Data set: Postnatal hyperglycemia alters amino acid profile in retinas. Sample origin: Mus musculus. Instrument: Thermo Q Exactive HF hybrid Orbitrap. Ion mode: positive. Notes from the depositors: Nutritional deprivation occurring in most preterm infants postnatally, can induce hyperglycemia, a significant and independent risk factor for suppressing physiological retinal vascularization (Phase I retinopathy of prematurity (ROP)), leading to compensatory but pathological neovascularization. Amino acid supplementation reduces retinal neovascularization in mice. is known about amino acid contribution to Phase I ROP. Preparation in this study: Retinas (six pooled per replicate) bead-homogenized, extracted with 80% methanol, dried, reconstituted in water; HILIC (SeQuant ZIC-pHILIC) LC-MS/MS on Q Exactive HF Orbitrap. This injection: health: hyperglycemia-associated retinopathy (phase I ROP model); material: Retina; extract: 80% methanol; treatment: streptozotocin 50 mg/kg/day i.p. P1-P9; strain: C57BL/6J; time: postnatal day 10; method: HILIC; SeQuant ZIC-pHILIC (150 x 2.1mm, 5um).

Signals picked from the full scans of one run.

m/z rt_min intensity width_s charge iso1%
101.1078 19.25 4.6e4 19 - -
147.0478 19.25 4.1e4 20 - -
177.1086 19.27 1.6e5 24 - -
199.1164 19.27 5.1e4 21 - -
366.2143 19.27 4.2e4 27 - -
147.1448 19.29 4.0e5 7 - -
90.0951 19.29 2.9e5 23 - -
84.0951 19.29 4.6e4 19 - -
199.0905 19.31 5.6e4 28 - -
289.0436 19.31 4.3e4 37 - -
102.0918 19.34 2.3e5 23 1 4
128.0707 19.34 2.0e5 30 1 6
99.0921 19.34 1.7e5 22 - -
100.0761 19.36 1.3e5 22 - -
147.1465 19.36 7.0e4 9 - -
337.8985 19.43 1.3e5 19 - -
354.9251 19.43 5.8e4 20 - -
297.0405 19.43 4.9e4 50 - -
147.0813 19.47 9.8e4 15 - -
252.1625 19.56 2.0e5 25 2 21
147.0765 19.70 4.6e4 114 - -
172.1192 19.75 6.7e4 56 - -
142.9480 19.79 2.2e5 41 - -
164.9299 19.79 1.7e5 249 - -
123.0405 19.79 1.5e5 532 - -
220.9251 19.82 4.9e4 213 - -
175.0763 19.84 1.4e5 7 - -
175.0759 19.96 1.8e5 21 - -
185.1720 19.96 4.0e4 7 - -
188.1755 20.02 1.2e5 188 - -
185.0805 20.02 5.6e4 8 - -
175.2442 20.07 4.4e4 16 - -
175.2018 20.07 4.3e4 19 - -
116.0708 20.11 3.8e5 35 - -
175.0770 20.14 4.5e5 16 1 7
70.0658 20.14 6.0e4 12 - -
371.2120 20.16 7.9e4 16 - -
325.0464 20.16 4.5e4 25 - -
219.0824 20.18 4.3e5 25 1 6
158.0923 20.18 2.0e5 26 1 7
184.1301 20.18 1.1e5 28 - -
359.2384 20.18 9.1e4 20 - -
259.0748 20.18 7.2e4 25 - -
219.1084 20.20 4.1e5 24 1 7
349.2300 20.20 2.4e5 18 1 14
386.2061 20.20 1.7e5 24 1 16
317.0590 20.20 4.8e4 26 - -
254.0919 20.20 4.0e4 26 - -
184.1237 20.22 4.2e5 28 - -
207.1088 20.22 1.3e5 26 - -
229.0906 20.22 6.3e4 24 - -
229.1165 20.22 6.3e4 24 - -
241.0642 20.22 5.2e4 24 - -
162.9843 20.22 4.7e4 537 - -
295.0772 20.22 4.3e4 29 - -
185.0812 20.27 9.2e4 17 - -
175.0352 20.27 4.3e4 24 - -
185.1714 20.29 7.4e4 11 - -
138.1053 20.31 6.4e4 28 - -
174.9919 20.31 4.1e4 27 - -
127.0979 20.33 2.4e5 24 1 5
180.0443 20.33 8.2e4 257 - -
175.1627 20.35 8.9e4 7 - -
175.1608 20.42 2.6e5 16 - -
139.0178 20.51 4.2e5 429 - -
175.1617 20.77 4.9e4 12 - -
136.9498 21.02 4.1e4 218 - -
142.9386 21.11 7.5e4 193 - -
164.9205 21.18 1.0e5 233 - -
137.9839 21.62 9.5e4 204 - -
96.9578 21.87 4.0e4 198 - -
203.9555 21.99 6.4e4 223 - -
157.1699 22.24 9.5e4 112 - -
162.9290 22.33 7.7e4 221 - -
97.9918 22.54 1.5e5 305 - -
120.9725 22.63 4.1e4 215 - -
382.3160 22.63 4.1e4 205 - -
197.0167 22.70 4.0e4 213 - -
143.0396 23.07 1.9e5 208 - -
204.9128 23.19 5.8e4 229 - -
186.9439 23.19 5.7e4 228 - -
202.9214 23.21 1.5e5 218 - -
268.8930 23.25 8.2e4 202 - -
186.9118 23.35 5.9e4 236 - -
226.9042 23.39 4.5e4 231 - -
119.0398 23.67 9.7e4 208 - -
250.0507 24.15 4.8e4 158 - -
537.8740 24.25 4.9e4 43 - -
74.0720 24.33 6.0e4 36 - -
128.9796 24.35 1.3e5 9 - -
128.9264 24.35 9.4e4 12 - -
128.9801 24.37 1.6e5 6 - -
128.9269 24.44 2.7e5 8 - -
168.9070 24.46 4.3e4 16 - -
234.0768 24.48 2.9e5 200 - -
256.0584 24.48 9.6e4 28 - -
705.8389 24.48 8.3e4 34 - -
486.8386 24.48 6.6e4 43 - -
508.8466 24.48 4.2e4 45 - -
128.9795 24.51 3.4e5 5 - -
716.8298 24.51 1.3e5 41 1 16
694.8478 24.51 1.1e5 38 1 10
663.8477 24.51 9.9e4 37 1 12
674.8387 24.51 7.9e4 37 - -
579.8652 24.51 7.8e4 38 - -
168.9055 24.51 5.9e4 20 - -
842.8033 24.51 5.0e4 34 - -
166.9747 24.51 4.2e4 27 - -
676.8113 24.51 3.9e4 42 - -
402.8820 24.53 2.6e5 31 1 5
486.8645 24.53 1.4e5 42 1 7
789.8212 24.53 5.9e4 30 1 20
208.9382 24.55 3.7e5 21 - -
442.9005 24.55 2.1e5 18 1 8
380.8741 24.55 1.9e5 39 - -
424.8639 24.55 1.1e5 42 - -
800.8123 24.55 1.1e5 35 1 11
314.9021 24.55 7.1e4 24 - -
778.8302 24.55 6.4e4 38 - -
190.9535 24.55 6.0e4 20 - -
592.8288 24.55 5.1e4 22 - -
968.7770 24.55 4.6e4 37 - -
769.8122 24.55 4.5e4 27 - -
831.8124 24.55 4.5e4 32 - -
926.7860 24.55 4.4e4 27 - -
526.8829 24.57 4.5e5 22 1 8
212.9354 24.57 4.4e5 17 - -
464.8825 24.57 2.2e5 18 1 6
548.8650 24.57 2.1e5 41 1 11
252.9278 24.57 2.0e5 18 - -
632.8475 24.57 1.8e5 42 - -
610.8655 24.57 1.6e5 37 - -
446.8459 24.57 1.2e5 42 - -
212.0324 24.57 8.0e4 25 - -
747.8301 24.57 8.0e4 34 - -
884.7945 24.57 7.9e4 34 - -
570.8469 24.57 7.7e4 45 - -
169.9797 24.57 7.7e4 17 - -
654.8294 24.57 6.3e4 42 - -
590.8562 24.57 6.2e4 41 - -
552.8104 24.57 5.8e4 45 - -
643.8385 24.57 4.8e4 39 - -
727.8207 24.57 4.6e4 23 - -
530.8285 24.57 4.4e4 38 - -
601.8475 24.57 4.3e4 41 - -
685.8296 24.57 4.2e4 35 - -
873.8039 24.57 4.2e4 26 - -
128.9796 24.59 3.5e5 6 - -
147.9979 24.59 2.0e5 25 - -
104.0087 24.59 1.2e5 24 - -
758.8209 24.59 6.8e4 35 - -
128.9267 24.64 3.3e5 10 - -
621.8565 24.66 9.6e4 41 - -
140.9713 24.66 5.5e4 34 - -
128.9275 24.72 2.1e5 8 - -
128.9803 24.74 2.2e5 8 - -
356.8555 24.88 8.3e4 11 - -
396.8741 24.88 8.1e4 11 - -
542.8572 24.88 7.0e4 11 - -
564.8394 24.88 5.1e4 10 - -
396.8482 24.88 4.7e4 10 - -
250.8914 24.90 3.2e5 11 - -
290.8838 24.90 1.5e5 11 - -
312.8916 24.90 1.3e5 11 - -
334.8735 24.90 9.7e4 11 - -
228.9095 24.90 5.3e4 14 - -
290.9096 24.90 4.2e4 13 - -
374.8920 24.90 4.1e4 11 - -
558.8313 24.93 6.1e4 9 - -
372.8295 24.93 4.1e4 9 - -
84.9118 24.95 2.4e5 31 - -
328.8655 24.95 9.8e4 9 - -
306.8577 24.95 9.6e4 9 - -
350.8475 24.95 6.4e4 9 - -
412.8479 24.95 5.6e4 9 - -
200.8936 24.98 3.8e5 12 - -
266.8652 24.98 2.4e5 10 - -
80.9544 24.98 1.0e5 23 - -
86.9092 24.98 9.0e4 30 - -
574.8050 24.98 5.1e4 9 - -
366.8214 24.98 4.2e4 9 - -
122.9456 25.00 1.5e5 23 - -
322.8316 25.00 6.2e4 9 - -
428.8219 25.00 4.8e4 9 - -
244.8833 25.00 4.6e4 12 - -
202.8917 25.00 4.3e4 10 - -
590.7790 25.00 4.2e4 9 - -
282.8391 25.03 2.0e5 10 - -
344.8395 25.03 9.3e4 11 - -
444.7958 25.03 5.6e4 11 - -
284.8372 25.03 4.3e4 11 - -
606.7533 25.05 5.7e4 10 - -
338.8055 25.05 4.6e4 11 - -
382.7954 25.05 4.6e4 8 - -
162.8992 25.09 4.3e5 45 - -
94.9464 25.12 2.0e5 14 - -
94.9130 25.24 2.4e5 7 - -
94.9466 25.29 3.5e5 11 - -
660.6824 25.29 4.2e4 37 - -
216.8674 25.31 4.7e5 39 - -
360.8131 25.31 1.8e5 37 - -
218.8655 25.31 1.0e5 37 - -
288.0062 25.31 9.6e4 58 1 10
460.7696 25.31 9.3e4 36 - -
522.7703 25.31 8.5e4 28 - -
876.5688 25.31 4.5e4 25 - -
94.9132 25.34 3.9e5 28 - -
298.8129 25.34 3.6e5 36 - -
260.8571 25.34 2.2e5 39 - -
322.8574 25.34 1.3e5 39 - -
81.9884 25.34 1.0e5 26 - -
622.7266 25.34 9.7e4 35 - -
300.8110 25.34 9.7e4 37 - -
422.8137 25.34 9.4e4 36 - -
178.8293 25.34 8.6e4 24 - -
339.8348 25.34 8.1e4 22 1 33
514.6995 25.34 7.6e4 23 - -
354.7792 25.34 7.5e4 34 - -
96.9106 25.34 6.3e4 25 - -
439.7911 25.34 6.1e4 18 - -
776.6127 25.34 6.0e4 24 1 30
642.6965 25.34 5.6e4 19 - -
542.7396 25.34 5.0e4 21 - -
454.6967 25.34 4.6e4 18 - -
539.7477 25.34 4.4e4 16 - -
262.8552 25.34 4.4e4 39 - -
614.6562 25.34 4.4e4 26 - -
624.7247 25.34 4.2e4 32 - -
176.8318 25.36 3.6e5 9 - -
740.6550 25.36 9.4e4 21 1 15
178.9157 25.36 8.1e4 16 - -
96.9451 25.36 5.9e4 19 - -
380.7834 25.38 8.6e4 19 - -
194.8765 25.38 6.2e4 37 - -
236.8374 25.38 5.9e4 24 - -
840.6110 25.38 5.9e4 21 - -
375.2137 25.38 5.6e4 29 1 31
362.8112 25.38 5.5e4 33 - -
480.7395 25.38 5.2e4 19 - -
414.7430 25.40 4.1e5 18 - -
440.7856 25.40 3.6e5 22 1 6
370.7532 25.40 3.4e5 19 - -
540.7420 25.40 2.6e5 21 - -
576.7002 25.40 1.8e5 22 - -
738.6568 25.40 1.8e5 22 - -
372.7513 25.40 1.7e5 19 - -
676.6564 25.40 1.7e5 23 - -
416.7411 25.40 1.5e5 19 - -
240.8732 25.40 1.3e5 22 - -
838.6131 25.40 1.1e5 17 - -
318.7831 25.40 1.0e5 19 - -
678.6544 25.40 8.9e4 25 - -
452.6988 25.40 8.7e4 21 - -
252.0490 25.40 8.1e4 31 - -
398.7692 25.40 6.8e4 36 - -
516.6977 25.40 4.6e4 18 - -
198.9224 25.42 1.0e5 55 - -
280.8272 25.42 7.9e4 21 - -
250.8428 25.42 4.9e4 28 - -
176.8327 25.44 3.8e5 10 - -
98.9262 25.44 1.7e5 28 - -
94.9137 25.46 3.1e5 9 - -
176.9184 25.46 3.0e5 12 - -
178.8307 25.46 7.3e4 11 - -
251.0537 25.46 7.1e4 50 - -
578.6980 25.48 7.8e4 23 - -
96.9112 25.48 5.5e4 11 - -
94.9801 25.48 4.3e4 10 - -
177.0026 25.48 4.2e4 5 - -
178.9169 25.50 7.0e4 15 - -
96.9456 25.50 5.7e4 12 - -
277.0942 25.50 4.2e4 52 - -
172.9193 25.50 4.2e4 36 - -
243.9802 25.54 2.2e5 50 - -
176.8334 25.61 1.7e5 7 - -
96.9110 25.63 4.1e4 5 - -
94.9469 25.69 2.6e5 18 - -
606.7531 25.94 4.2e4 17 - -
282.8393 26.01 1.4e5 17 - -
344.8397 26.01 6.6e4 17 - -
200.8938 26.06 2.3e5 19 - -
322.8318 26.06 3.9e4 17 - -
266.8654 26.13 1.3e5 21 - -
328.8657 26.13 5.3e4 24 - -
209.0686 26.24 4.0e4 77 - -
184.9199 26.27 1.9e5 39 - -
218.8954 26.29 5.4e4 51 - -
312.8918 26.29 4.1e4 47 - -
250.8915 26.31 1.0e5 48 - -
290.8840 26.40 4.0e4 46 - -
